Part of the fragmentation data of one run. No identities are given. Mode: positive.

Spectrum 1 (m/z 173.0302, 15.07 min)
80.9927 <480>
97.0077 <760>
99.0034 <2854>
104.0089 <424>
122.0194 <7050>
126.9979 <280>
132.0037 <1916>
149.9792 <319>
150.0144 <9999>
173.0304 <479>

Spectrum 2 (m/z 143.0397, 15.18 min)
56.9652 <3091>
61.0074 <450>
70.0127 <2790>
79.0180 <9999>
88.0233 <3410>
97.0078 <458>
120.0238 <959>

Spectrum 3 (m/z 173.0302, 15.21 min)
78.9972 <330>
80.9927 <579>
97.0079 <816>
99.0035 <2868>
104.0088 <443>
122.0195 <7851>
132.0037 <2052>
149.9792 <393>
150.0144 <9999>
173.0308 <444>

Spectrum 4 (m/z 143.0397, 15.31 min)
56.9652 <3332>
61.0074 <536>
70.0127 <3039>
79.0180 <9999>
88.0233 <3444>
97.0079 <387>
120.0239 <779>

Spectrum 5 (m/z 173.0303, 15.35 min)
60.9869 <270>
80.9929 <419>
99.0036 <2309>
104.0089 <994>
122.0195 <6581>
132.0036 <2517>
150.0144 <9999>

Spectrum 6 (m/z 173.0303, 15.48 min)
80.9929 <504>
97.0079 <755>
99.0034 <3071>
104.0087 <491>
122.0194 <7904>
132.0038 <2202>
145.0351 <310>
148.9772 <309>
150.0144 <9999>
173.0311 <590>

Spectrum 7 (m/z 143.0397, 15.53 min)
56.9652 <2849>
61.0075 <536>
70.0128 <2805>
79.0180 <9999>
88.0233 <3000>
97.0079 <272>
102.0339 <228>
120.0239 <442>

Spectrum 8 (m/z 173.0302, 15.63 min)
80.9930 <482>
97.0078 <725>
99.0034 <3034>
104.0086 <545>
122.0194 <8095>
126.9983 <289>
132.0037 <2046>
145.0355 <283>
150.0143 <9999>
173.0305 <604>

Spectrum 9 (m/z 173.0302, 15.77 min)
80.9929 <423>
97.0078 <757>
99.0034 <3047>
104.0088 <416>
122.0194 <7348>
132.0037 <1783>
145.0356 <420>
148.9772 <285>
150.0143 <9999>
173.0305 <579>

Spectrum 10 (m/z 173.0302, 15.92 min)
80.9928 <200>
97.0079 <738>
99.0034 <2890>
100.1122 <207>
104.0089 <576>
122.0194 <7895>
132.0037 <2136>
145.0355 <408>
150.0144 <9999>
173.0308 <697>

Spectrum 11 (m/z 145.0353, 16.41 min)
60.9868 <319>
62.9293 <505>
78.9970 <375>
80.9930 <492>
81.0145 <1094>
90.0200 <1002>
97.0082 <795>
104.0086 <362>
121.9664 <2946>
122.0194 <9999>

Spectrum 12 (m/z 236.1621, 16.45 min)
118.8411 <164>
138.0665 <831>
162.8292 <164>
195.0881 <3100>
195.1143 <1205>
236.1622 <9999>

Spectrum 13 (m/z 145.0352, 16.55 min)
60.9580 <503>
62.9293 <1555>
78.9971 <464>
81.0145 <1133>
97.0078 <2051>
99.0032 <507>
100.1123 <395>
121.9663 <3354>
122.0194 <9999>
145.0353 <936>

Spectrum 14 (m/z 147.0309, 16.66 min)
64.9275 <385>
78.9972 <297>
97.0079 <969>
99.0035 <331>
106.0043 <234>
122.0195 <275>
123.9647 <688>
124.0152 <9999>
142.0258 <1858>
147.0311 <1077>

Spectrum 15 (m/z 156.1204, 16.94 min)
59.0315 <1304>
77.0419 <3586>
93.0367 <690>
105.0733 <9999>
133.1046 <2663>

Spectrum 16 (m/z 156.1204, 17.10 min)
59.0315 <648>
73.9435 <253>
77.0419 <3437>
87.0628 <513>
93.0367 <408>
105.0732 <9999>
116.1570 <264>
133.1044 <2898>

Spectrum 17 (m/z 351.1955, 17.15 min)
81.0702 <767>
119.0857 <1793>
129.0703 <843>
141.0701 <3877>
145.1011 <2607>
159.0809 <1472>
161.0964 <2771>
310.2359 <1645>
333.1846 <852>
351.1930 <9999>

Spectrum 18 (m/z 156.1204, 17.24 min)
59.0314 <798>
62.9900 <398>
77.0419 <4123>
81.0004 <336>
87.0625 <545>
93.0369 <1316>
100.0579 <346>
105.0732 <9999>
128.0891 <853>
133.1045 <2734>

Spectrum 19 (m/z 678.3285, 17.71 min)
91.0542 <415>
121.0649 <9999>
135.0803 <453>
294.1490 <449>
337.1913 <675>
341.1860 <625>
355.2035 <501>
357.1810 <7426>
678.3282 <3989>

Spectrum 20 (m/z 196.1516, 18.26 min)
61.0107 <2558>
62.9899 <685>
73.0469 <2217>
81.0700 <1902>
89.0418 <563>
91.0575 <9999>
105.0733 <902>
107.0527 <947>
173.1358 <8276>
196.1524 <1348>

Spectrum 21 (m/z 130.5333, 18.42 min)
68.9936 <320>
72.9371 <308>
77.9989 <2231>
87.0042 <9999>
90.9478 <322>
96.0095 <745>
108.9586 <239>
113.9638 <3076>

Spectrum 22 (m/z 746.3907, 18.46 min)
113.9843 <373>
121.0649 <9999>
294.1483 <518>
341.1837 <408>
355.1998 <447>
357.1812 <6337>
365.3390 <398>
378.8012 <390>
387.6787 <435>
746.3887 <1988>

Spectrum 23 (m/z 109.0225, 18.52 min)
67.0544 <529>
74.9976 <322>
77.0012 <1418>
81.0697 <421>
86.0065 <9999>
88.9524 <377>
95.0119 <890>

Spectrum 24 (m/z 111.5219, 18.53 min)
67.8952 <1345>
67.9901 <1797>
76.8955 <1411>
76.9953 <2185>
88.0044 <9999>
89.0021 <6821>
97.0098 <3120>
98.0076 <3281>
98.1184 <1492>
100.0116 <1649>

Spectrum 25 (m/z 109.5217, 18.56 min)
68.9937 <247>
72.9373 <355>
74.9978 <1306>
77.9989 <1501>
84.0030 <341>
87.0042 <9999>
90.9478 <244>
96.0095 <823>
98.0135 <225>

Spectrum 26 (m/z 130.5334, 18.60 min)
68.9934 <256>
72.9372 <343>
77.9989 <2080>
87.0042 <9999>
90.9478 <335>
96.0095 <900>
113.9639 <3313>

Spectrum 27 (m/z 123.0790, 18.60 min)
71.0697 <928>
82.0527 <9999>
110.1198 <931>
115.9427 <1049>
123.0806 <6317>

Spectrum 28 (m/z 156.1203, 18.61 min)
59.0315 <642>
62.9900 <413>
77.0419 <3108>
87.0623 <514>
93.0368 <1276>
105.0732 <9999>
115.0947 <467>
128.0892 <1145>
133.1044 <2810>
156.1201 <460>

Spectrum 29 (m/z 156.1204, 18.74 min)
59.0314 <463>
62.9900 <494>
77.0418 <3474>
87.0624 <417>
93.0368 <1091>
105.0732 <9999>
115.0945 <343>
128.0892 <967>
133.1045 <2710>
156.1207 <411>

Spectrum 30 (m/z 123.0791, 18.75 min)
69.9696 <379>
76.0441 <415>
82.0527 <9999>
84.9718 <362>
123.0803 <3633>

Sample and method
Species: Camellia sinensis
Mass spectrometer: Thermo Q-Exactive Focus
Preparation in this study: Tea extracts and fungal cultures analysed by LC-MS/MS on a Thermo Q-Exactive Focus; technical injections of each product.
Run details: material: dark tea leaves; time: 2 years storage; treatment: Fuzhuan brick tea; factory: Hunan Baishaxi Tea Factory Co. Ltd
Dataset: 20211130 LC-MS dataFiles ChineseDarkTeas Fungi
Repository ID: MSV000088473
